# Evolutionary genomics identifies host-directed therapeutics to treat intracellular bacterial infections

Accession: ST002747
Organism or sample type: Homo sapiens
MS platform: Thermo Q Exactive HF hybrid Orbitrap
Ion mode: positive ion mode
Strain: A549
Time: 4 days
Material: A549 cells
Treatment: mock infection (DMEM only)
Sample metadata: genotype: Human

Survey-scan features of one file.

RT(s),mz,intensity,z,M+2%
531,798.9399,5.0e5,2,-
531,203.0528,4.9e5,-,-
531,301.1692,4.9e5,-,-
531,332.0753,2.9e5,-,-
531,331.0021,2.5e5,-,-
531,539.9763,2.4e5,-,-
531,222.0972,1.6e6,-,-
531,182.1024,4.3e5,-,-
532,559.1147,4.5e5,-,-
532,537.1328,7.2e5,1,-
532,122.0812,2.3e6,1,-
532,238.0450,1.5e6,-,-
532,204.0979,1.1e6,1,-
532,264.1189,8.3e5,-,-
532,198.0524,7.8e5,-,-
532,431.1189,7.4e5,-,-
532,374.1557,4.6e5,-,-
532,702.3782,4.1e5,-,-
532,539.3078,3.1e5,3,-
532,408.0431,2.5e5,-,-
533,294.1811,2.4e6,1,-
533,322.1064,1.4e6,1,-
533,354.2134,6.1e5,1,-
533,301.1505,4.9e5,-,-
533,260.1240,4.5e5,-,-
533,540.1670,3.8e5,1,-
533,345.1767,3.5e5,-,-
533,434.1531,2.4e5,-,-
533,241.0794,4.3e5,-,-
534,487.7850,4.8e5,2,-
534,333.1921,3.7e5,1,-
534,385.1716,2.6e5,-,-
534,653.1643,2.5e5,-,-
534,429.1977,2.3e5,-,-
534,490.2254,2.3e5,-,-
535,64.0159,7.8e5,-,-
535,114.1026,4.9e5,-,-
535,389.2505,4.2e5,1,-
535,331.2337,2.3e5,-,-
535,366.1087,2.3e5,-,-
